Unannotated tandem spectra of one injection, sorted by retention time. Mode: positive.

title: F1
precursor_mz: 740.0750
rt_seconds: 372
peaks:
- [740.0702, 15]
- [738.2117, 2]
- [682.5050, 1]
- [681.5025, 100]
- [680.4990, 63]
- [557.5093, 52]
- [556.5066, 42]
- [535.5283, 1]
- [517.5165, 1]
- [516.5108, 1]
- [146.9809, 2]
- [86.0969, 1]

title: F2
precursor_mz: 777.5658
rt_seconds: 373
peaks:
- [777.5656, 17]
- [748.0592, 2]
- [747.5554, 6]
- [740.5860, 2]
- [739.5721, 11]
- [719.5961, 100]
- [718.5940, 14]
- [718.0211, 2]
- [701.5945, 1]
- [680.5007, 3]
- [556.5025, 2]
- [186.0764, 2]
- [185.0755, 5]
- [184.0725, 17]

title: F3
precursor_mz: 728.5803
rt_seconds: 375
peaks:
- [728.5811, 18]
- [718.5975, 10]
- [717.5903, 100]
- [699.0272, 1]
- [681.5153, 2]
- [681.4874, 1]
- [680.4973, 27]
- [556.5038, 13]
- [516.5124, 1]
- [184.0732, 25]

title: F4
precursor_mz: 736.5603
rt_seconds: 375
peaks:
- [736.5632, 100]
- [734.2151, 1]
- [707.5283, 2]
- [707.0275, 6]
- [696.4626, 2]
- [551.5050, 1]
- [535.5240, 1]
- [534.5242, 8]
- [516.5124, 5]
- [470.3049, 1]
- [469.8065, 2]
- [346.0049, 1]
- [294.2854, 1]
- [264.2689, 1]

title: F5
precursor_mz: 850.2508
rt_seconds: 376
peaks:
- [850.2519, 100]
- [815.2128, 13]
- [740.5870, 1]
- [739.5715, 2]
- [680.4980, 1]
- [593.1590, 1]
- [577.1207, 2]
- [519.1354, 3]
- [503.1083, 4]
- [463.1316, 1]
- [445.1203, 13]
- [429.0879, 10]
- [415.0377, 1]
- [389.1113, 1]
- [371.0996, 24]
- [355.0702, 26]
- [341.0186, 6]
- [297.0804, 2]
- [281.0505, 6]
- [266.9983, 2]
- [223.0650, 2]
- [221.0859, 1]

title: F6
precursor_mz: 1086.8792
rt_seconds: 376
peaks:
- [1086.8683, 36]
- [1045.4669, 1]
- [742.6054, 1]
- [741.5967, 2]
- [740.5735, 12]
- [739.5742, 59]
- [718.5973, 11]
- [717.5886, 100]
- [681.5004, 2]
- [680.4951, 6]
- [556.5078, 3]
- [184.0732, 9]

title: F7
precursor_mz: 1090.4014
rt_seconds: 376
peaks:
- [1070.0798, 2]
- [1059.1748, 2]
- [1030.5430, 2]
- [1030.4863, 1]
- [977.4700, 1]
- [741.5816, 16]
- [740.5761, 54]
- [739.5762, 100]
- [724.6425, 1]
- [724.5988, 6]
- [724.5697, 5]
- [723.5967, 26]
- [719.6005, 2]
- [681.5192, 1]
- [681.4897, 7]
- [680.5193, 4]
- [680.4929, 7]
- [665.5374, 1]
- [664.5332, 3]
- [556.5009, 4]
- [540.5082, 3]
- [104.1055, 1]

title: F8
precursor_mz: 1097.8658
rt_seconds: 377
peaks:
- [1097.8618, 57]
- [740.5749, 13]
- [739.5724, 100]
- [681.4997, 1]
- [680.4938, 11]
- [556.4990, 2]

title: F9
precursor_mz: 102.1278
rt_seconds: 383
peaks:
- [102.1260, 55]
- [84.0826, 2]
- [61.0659, 1]
- [60.0829, 17]
- [60.0464, 100]
- [58.0680, 2]
- [57.0712, 1]

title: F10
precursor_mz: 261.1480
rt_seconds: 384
peaks:
- [159.9966, 23]
- [158.9981, 28]
- [140.9771, 5]
- [99.9763, 27]
- [98.9746, 100]

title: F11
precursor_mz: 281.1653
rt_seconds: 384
peaks:
- [281.1665, 27]
- [207.0913, 19]
- [206.0873, 9]
- [205.0828, 4]
- [151.0283, 100]
- [150.0255, 73]
- [149.0223, 53]
- [123.0336, 2]
- [122.0324, 3]
- [121.0268, 3]
- [93.0334, 1]

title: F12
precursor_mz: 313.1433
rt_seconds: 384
peaks:
- [269.0363, 8]
- [211.0986, 4]
- [205.0853, 49]
- [194.1223, 4]
- [170.0425, 3]
- [149.0215, 100]
- [128.0787, 3]
- [121.0310, 4]
- [105.0318, 1]
- [91.0541, 74]
- [84.0772, 2]
- [65.0392, 4]
- [59.0645, 2]

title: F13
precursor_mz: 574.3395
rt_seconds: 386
peaks:
- [574.3349, 6]
- [296.1860, 6]
- [279.1589, 100]
- [205.0850, 38]
- [149.0227, 40]

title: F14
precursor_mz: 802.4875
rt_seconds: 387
peaks:
- [802.4958, 100]
- [742.5736, 1]
- [715.4596, 42]
- [579.5231, 1]
- [532.2336, 18]
- [463.2144, 1]
- [445.2025, 12]
- [223.9697, 2]

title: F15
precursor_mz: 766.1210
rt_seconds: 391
peaks:
- [749.5555, 8]
- [748.5521, 2]
- [581.5408, 100]
- [580.5378, 100]
- [579.5341, 37]
- [341.2872, 1]
- [254.2574, 1]
- [253.2527, 1]

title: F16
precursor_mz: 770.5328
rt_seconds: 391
peaks:
- [753.5541, 13]
- [581.5396, 100]
- [580.5376, 26]
- [579.5340, 21]
- [328.2897, 1]

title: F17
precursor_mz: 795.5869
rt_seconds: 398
peaks:
- [795.5863, 14]
- [778.5602, 20]
- [579.5338, 100]

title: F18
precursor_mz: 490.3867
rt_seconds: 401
peaks:
- [490.3929, 100]
- [473.3326, 2]
- [391.2837, 4]
- [149.0205, 7]
- [100.1128, 49]
- [88.1099, 3]
- [83.0896, 4]

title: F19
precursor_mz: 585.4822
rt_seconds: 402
peaks:
- [585.4873, 100]
- [550.5001, 2]
- [508.3470, 4]
- [413.2663, 16]
- [307.2255, 2]
- [307.1884, 1]
- [224.9908, 1]
- [195.2026, 1]
- [195.1878, 1]
- [59.0629, 21]

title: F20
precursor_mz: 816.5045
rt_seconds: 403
peaks:
- [816.5131, 100]
- [785.2986, 1]
- [784.4603, 2]
- [765.4977, 2]
- [758.4996, 7]
- [757.5262, 1]
- [747.5178, 2]
- [715.4660, 2]
- [715.4322, 2]
- [706.6893, 2]
- [580.5244, 6]
- [579.5607, 2]
- [546.2687, 2]
- [546.2517, 1]
- [546.2346, 1]
- [445.1913, 1]
- [261.9799, 1]

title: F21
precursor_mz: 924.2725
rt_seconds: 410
peaks:
- [924.2721, 100]
- [889.2344, 11]
- [873.1877, 1]
- [651.1498, 1]
- [577.1324, 1]
- [519.1430, 2]
- [503.1062, 2]
- [445.1210, 11]
- [429.0888, 14]
- [415.0336, 1]
- [371.1015, 17]
- [355.0690, 16]
- [341.0171, 4]
- [297.0785, 1]
- [281.0510, 4]
- [266.9983, 1]
- [223.0616, 1]
- [221.0853, 1]

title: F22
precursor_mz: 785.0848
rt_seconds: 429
peaks:
- [785.0854, 47]
- [783.0837, 5]
- [782.0801, 2]
- [726.5143, 100]
- [725.5091, 64]
- [602.5211, 51]
- [601.5177, 41]
- [580.5383, 22]
- [579.5353, 18]
- [455.2533, 3]
- [146.9813, 15]

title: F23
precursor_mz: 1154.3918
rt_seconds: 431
peaks:
- [1154.3861, 66]
- [785.6220, 2]
- [785.5864, 13]
- [784.5842, 100]
- [763.6227, 5]
- [763.5996, 6]
- [763.5731, 1]
- [762.6038, 87]
- [725.5179, 6]
- [602.5375, 1]
- [601.5167, 1]
- [574.5275, 1]
- [492.3585, 1]
- [184.0742, 5]

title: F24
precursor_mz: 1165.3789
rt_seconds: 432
peaks:
- [1165.3768, 79]
- [785.5867, 13]
- [784.5842, 100]
- [776.6185, 1]
- [725.5107, 7]
- [613.6067, 1]
- [612.6021, 1]
- [611.5811, 1]
- [601.5103, 2]

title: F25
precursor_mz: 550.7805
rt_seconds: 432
peaks:
- [535.5247, 14]
- [534.5373, 100]
- [534.5106, 37]
- [533.4543, 3]
- [449.3638, 13]
- [280.2560, 8]
- [264.2700, 63]
- [252.2745, 8]

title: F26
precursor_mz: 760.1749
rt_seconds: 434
peaks:
- [700.5085, 18]
- [700.4760, 53]
- [683.4638, 13]
- [579.5618, 12]
- [574.5327, 77]
- [574.5067, 100]
- [505.0955, 23]
- [445.1176, 25]
- [444.2399, 4]
- [429.0971, 35]
- [371.1063, 47]
- [371.0730, 6]
- [355.0675, 28]
- [341.0134, 21]
- [283.0534, 8]
- [281.0547, 22]
- [209.0793, 35]
- [184.0681, 29]

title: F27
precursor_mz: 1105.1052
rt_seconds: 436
peaks:
- [553.5388, 53]
- [552.5349, 53]
- [535.5284, 100]
- [534.5247, 100]
- [517.5163, 5]
- [516.5139, 5]
- [282.2789, 1]
- [265.2705, 4]
- [264.2685, 9]

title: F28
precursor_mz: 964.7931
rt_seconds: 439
peaks:
- [964.7927, 69]
- [574.5166, 100]
- [413.2664, 17]

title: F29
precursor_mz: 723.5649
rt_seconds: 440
peaks:
- [723.5637, 97]
- [582.5445, 100]
- [581.5406, 21]
- [580.5377, 26]
- [579.5388, 2]

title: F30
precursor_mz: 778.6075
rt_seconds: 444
peaks:
- [778.6135, 100]
- [761.6317, 2]
- [743.6255, 11]
- [725.6193, 1]
- [720.5536, 17]
- [593.5497, 4]
- [579.5366, 31]
- [473.3306, 3]
- [221.0460, 1]
- [184.0730, 1]
- [59.0628, 1]

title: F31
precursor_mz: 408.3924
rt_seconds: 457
peaks:
- [408.3948, 2]
- [391.2844, 70]
- [279.1593, 11]
- [261.1479, 4]
- [167.0332, 15]
- [149.0227, 100]
- [121.0281, 1]
- [113.1319, 3]
- [71.0866, 3]
- [57.0722, 2]

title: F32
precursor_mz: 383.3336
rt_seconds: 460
peaks:
- [383.3305, 100]
- [327.0673, 2]
- [301.1397, 96]
- [81.0700, 1]

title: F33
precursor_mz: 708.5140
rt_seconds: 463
peaks:
- [708.5062, 100]
- [691.4882, 3]
- [663.4529, 23]
- [607.3878, 12]
- [593.5156, 8]
- [551.3296, 8]
- [495.2669, 5]
- [430.2647, 1]
- [430.2425, 1]
- [429.2454, 1]

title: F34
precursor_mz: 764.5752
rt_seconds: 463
peaks:
- [764.5671, 100]
- [663.4557, 4]
- [607.3889, 2]
- [579.5335, 59]
- [551.3306, 1]
- [340.2831, 1]
- [327.2865, 1]
- [102.1279, 11]
- [101.1064, 1]

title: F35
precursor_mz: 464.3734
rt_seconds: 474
peaks:
- [464.3760, 100]
- [447.1222, 10]
- [429.0763, 2]
- [391.2829, 2]
- [341.0173, 2]
- [302.1302, 1]
- [301.1338, 2]
- [223.0659, 2]
- [165.0411, 7]
- [88.1160, 3]
- [74.0985, 53]
- [73.0452, 1]

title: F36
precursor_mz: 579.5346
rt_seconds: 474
peaks:
- [579.5335, 24]
- [302.1460, 1]
- [301.1410, 100]

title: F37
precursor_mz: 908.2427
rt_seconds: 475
peaks:
- [908.2303, 100]
- [905.3113, 1]
- [848.4709, 1]
- [848.3230, 1]
- [848.1791, 1]
- [521.1186, 2]
- [519.1485, 1]
- [445.1222, 8]
- [429.0927, 6]
- [371.0996, 14]
- [355.0696, 12]
- [341.0211, 3]
- [299.0707, 1]
- [297.0804, 2]
- [281.0522, 2]
- [223.0657, 1]

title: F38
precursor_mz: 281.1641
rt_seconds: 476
peaks:
- [281.1630, 27]
- [207.0913, 18]
- [206.0887, 8]
- [205.0832, 4]
- [151.0281, 100]
- [150.0262, 82]
- [149.0229, 61]
- [123.0329, 3]
- [122.0329, 4]
- [121.0287, 4]
- [94.0366, 1]
- [93.0329, 1]
- [65.0396, 1]

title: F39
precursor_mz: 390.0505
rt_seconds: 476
peaks:
- [373.3286, 17]
- [373.2522, 92]
- [373.1050, 15]
- [357.0735, 15]
- [355.3088, 10]
- [355.2808, 100]
- [355.2495, 20]
- [355.2082, 25]
- [355.1918, 20]
- [355.0668, 25]
- [349.0638, 34]
- [348.9933, 15]
- [346.0225, 44]
- [341.2950, 29]
- [280.1529, 17]
- [279.1604, 13]
- [201.1477, 33]
- [157.0871, 13]
- [150.0241, 14]
- [149.0249, 24]
- [112.0933, 11]
- [111.0958, 17]

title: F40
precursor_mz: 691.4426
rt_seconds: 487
peaks:
- [413.2661, 100]
- [301.1405, 32]

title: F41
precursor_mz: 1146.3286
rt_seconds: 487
peaks:
- [1146.3292, 100]
- [1111.2914, 10]
- [1095.2603, 1]
- [651.1464, 1]
- [577.1301, 1]
- [519.1364, 2]
- [503.1071, 3]
- [445.1199, 8]
- [429.0883, 8]
- [371.0989, 11]
- [355.0691, 10]
- [341.0170, 2]
- [297.0799, 1]
- [281.0506, 2]
- [221.0832, 1]

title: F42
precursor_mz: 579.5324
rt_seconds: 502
peaks:
- [579.5338, 23]
- [301.1410, 100]

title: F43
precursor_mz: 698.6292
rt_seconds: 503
peaks:
- [698.6201, 100]
- [681.5183, 4]
- [681.4802, 13]
- [681.4434, 26]
- [681.4080, 17]
- [625.3630, 7]
- [601.5079, 11]
- [591.3703, 13]
- [583.5724, 6]
- [583.5465, 47]
- [581.5569, 15]
- [579.5139, 6]
- [569.3185, 10]
- [513.2303, 9]
- [512.2314, 5]
- [467.4041, 5]
- [457.1867, 5]
- [453.3410, 5]
- [425.3104, 4]
- [413.2654, 9]
- [309.0448, 5]
- [88.1126, 43]

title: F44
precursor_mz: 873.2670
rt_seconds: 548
peaks:
- [873.2639, 100]
- [870.4313, 1]
- [855.8728, 1]
- [837.4643, 2]
- [813.4659, 2]
- [813.4408, 4]
- [813.3996, 2]
- [813.2477, 1]
- [813.0223, 1]
- [812.4449, 3]
- [799.4888, 1]
- [769.2598, 3]
- [767.4631, 1]
- [753.4109, 2]
- [743.4562, 4]
- [732.8636, 1]
- [707.2004, 2]
- [667.6277, 1]
- [603.1774, 1]
- [602.9156, 2]
- [451.2141, 2]
- [59.0631, 4]

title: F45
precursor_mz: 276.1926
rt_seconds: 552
peaks:
- [276.1944, 80]
- [259.2041, 5]
- [259.1796, 6]
- [259.1165, 6]
- [234.1841, 100]
- [233.1865, 17]
- [231.0408, 5]
- [220.1267, 4]
- [218.1516, 6]
- [217.1569, 16]
- [216.9410, 7]
- [216.1383, 7]
- [216.0682, 7]
- [203.1052, 7]
- [178.1148, 4]
- [177.1237, 11]
- [171.1217, 7]
- [161.0954, 5]
- [158.0105, 10]
- [156.9668, 4]
- [155.9632, 6]
- [128.9522, 9]

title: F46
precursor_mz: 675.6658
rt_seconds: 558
peaks:
- [675.6649, 9]
- [658.6386, 8]
- [642.8835, 3]
- [642.6682, 7]
- [642.4800, 7]
- [642.2896, 10]
- [642.0908, 8]
- [641.9189, 1]
- [641.6884, 6]
- [640.6273, 100]
- [638.5900, 4]
- [360.3510, 35]
- [359.3459, 1]
- [281.2838, 3]

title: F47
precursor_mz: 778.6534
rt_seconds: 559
peaks:
- [778.6547, 71]
- [761.6387, 15]
- [760.6470, 2]
- [743.6190, 100]
- [731.5781, 3]
- [725.6096, 10]
- [718.5518, 2]
- [713.5788, 2]
- [701.5754, 2]
- [696.5965, 20]
- [680.6374, 2]
- [677.6721, 5]
- [642.6387, 7]
- [579.5310, 2]
- [491.3403, 5]
- [489.3331, 5]
- [473.3303, 25]
- [461.2966, 5]
- [237.0416, 4]
- [221.0462, 12]
- [209.0106, 2]
- [193.0133, 2]

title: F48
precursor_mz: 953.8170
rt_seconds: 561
peaks:
- [953.8134, 17]
- [675.6659, 48]
- [658.6393, 7]
- [640.6283, 100]
- [360.3528, 5]
- [296.1841, 2]
- [279.1590, 36]
- [205.0848, 7]
- [149.0224, 5]

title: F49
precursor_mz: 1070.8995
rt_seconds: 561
peaks:
- [1070.9028, 100]
- [680.6219, 98]
- [679.6133, 2]
- [663.4548, 1]
- [414.2669, 1]
- [413.2659, 89]

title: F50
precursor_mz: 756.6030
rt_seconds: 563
peaks:
- [756.6063, 100]
- [715.4771, 1]
- [715.4476, 1]
- [696.5865, 26]
- [636.5314, 1]
- [633.5491, 1]
- [416.3132, 1]
- [397.2944, 1]
- [355.2549, 1]
- [337.2411, 13]

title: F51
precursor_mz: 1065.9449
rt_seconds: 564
peaks:
- [1065.9497, 37]
- [1061.9144, 1]
- [1057.7240, 1]
- [1005.7785, 3]
- [1003.5308, 4]
- [962.4830, 3]
- [681.6474, 1]
- [680.6217, 4]
- [675.7330, 2]
- [675.6681, 39]
- [658.6349, 6]
- [640.6266, 74]
- [639.6041, 4]
- [408.3120, 5]
- [392.2920, 1]
- [391.2845, 100]
- [390.0532, 1]
- [360.3556, 3]
- [279.1574, 7]
- [261.1457, 2]
- [167.0352, 2]
- [149.0219, 8]

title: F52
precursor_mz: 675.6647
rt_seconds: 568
peaks:
- [675.6653, 15]
- [658.6414, 3]
- [640.6293, 100]
- [360.3517, 14]

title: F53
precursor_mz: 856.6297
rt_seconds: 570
peaks:
- [839.6302, 2]
- [838.6675, 1]
- [821.6042, 29]
- [820.4349, 3]
- [815.4426, 1]
- [809.5701, 2]
- [809.5424, 2]
- [803.5898, 2]
- [796.7578, 1]
- [796.3974, 5]
- [791.5544, 100]
- [779.5430, 3]
- [773.5423, 52]
- [763.5214, 2]
- [761.5059, 98]
- [761.4255, 2]
- [752.4012, 1]
- [747.4829, 3]
- [707.4996, 2]
- [537.2590, 2]
- [521.2587, 8]
- [268.9783, 1]

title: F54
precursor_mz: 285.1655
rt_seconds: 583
peaks:
- [285.1676, 100]
- [268.2014, 3]
- [267.1831, 2]
- [241.0774, 5]
- [229.1053, 16]
- [226.9987, 8]
- [224.9635, 3]
- [201.1243, 6]
- [200.9734, 2]
- [199.0348, 3]
- [199.0177, 2]
- [198.1199, 2]
- [183.9508, 2]
- [181.0148, 29]
- [180.9809, 3]
- [173.0401, 4]
- [165.0071, 2]
- [155.0302, 17]
- [142.0883, 6]
- [138.9652, 3]
- [100.0437, 2]
- [88.1124, 3]

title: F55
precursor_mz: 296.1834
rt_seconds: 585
peaks:
- [279.1586, 16]
- [205.0854, 15]
- [149.0226, 100]
- [121.0279, 4]

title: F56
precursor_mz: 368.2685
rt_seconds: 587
peaks:
- [368.2652, 67]
- [323.3209, 2]
- [323.3052, 2]
- [301.1342, 3]
- [281.1120, 1]
- [281.0960, 1]
- [266.9856, 11]
- [199.9641, 6]
- [165.9729, 1]
- [149.0329, 1]
- [90.1175, 6]
- [89.1154, 50]
- [88.1122, 100]
- [88.0726, 2]

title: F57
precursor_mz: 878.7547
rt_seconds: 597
peaks:
- [878.7573, 100]
- [860.7116, 5]
- [843.7018, 6]
- [827.6804, 3]
- [819.4382, 5]
- [818.5308, 3]
- [504.1055, 3]
- [503.1029, 5]
- [446.1202, 6]
- [445.1207, 17]
- [430.0913, 7]
- [429.0891, 18]
- [372.1039, 14]
- [371.1028, 42]
- [356.0670, 12]
- [355.0690, 39]
- [341.0161, 13]
- [297.0848, 8]
- [282.0496, 3]
- [281.0507, 16]
- [266.9998, 5]
- [223.0616, 7]

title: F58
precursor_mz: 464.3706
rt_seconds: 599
peaks:
- [464.3737, 100]
- [447.3371, 2]
- [447.1310, 2]
- [447.1139, 4]
- [431.0946, 3]
- [429.0894, 2]
- [417.3194, 2]
- [404.9559, 2]
- [403.9419, 3]
- [391.2850, 2]
- [361.9651, 1]
- [359.9567, 1]
- [343.0143, 4]
- [342.0274, 2]
- [341.0215, 3]
- [341.0075, 1]
- [301.1464, 1]
- [223.0650, 1]
- [149.0241, 2]
- [147.0654, 1]
- [88.1142, 2]
- [74.0980, 66]

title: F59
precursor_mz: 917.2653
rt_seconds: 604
peaks:
- [917.2631, 100]
- [857.7065, 3]
- [822.4720, 2]
- [447.1178, 5]
- [446.1189, 6]
- [445.1210, 10]
- [431.0867, 5]
- [430.0901, 6]
- [429.0898, 9]
- [373.0984, 10]
- [372.1019, 12]
- [371.1003, 23]
- [357.0696, 9]
- [356.0693, 11]
- [355.0700, 22]
- [342.0180, 3]
- [341.0169, 7]
- [297.0847, 4]
- [282.0495, 3]
- [281.0507, 8]
- [266.9999, 3]
- [223.0634, 4]

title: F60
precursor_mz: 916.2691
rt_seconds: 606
peaks:
- [916.2650, 100]
- [881.6045, 7]
- [881.5743, 6]
- [881.5425, 9]
- [880.4117, 6]
- [880.3704, 7]
- [863.5728, 7]
- [856.3798, 10]
- [853.7338, 8]
- [851.5230, 24]
- [839.4708, 17]
- [821.4656, 34]
- [445.1222, 15]
- [430.0850, 6]
- [429.0864, 17]
- [373.0966, 8]
- [372.0990, 9]
- [371.1042, 35]
- [357.0572, 7]
- [356.0758, 8]
- [355.0708, 28]
- [282.0510, 6]

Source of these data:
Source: Mus musculus
Run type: standard
Material: lipid standards
Strain: C57BL/6
Dataset: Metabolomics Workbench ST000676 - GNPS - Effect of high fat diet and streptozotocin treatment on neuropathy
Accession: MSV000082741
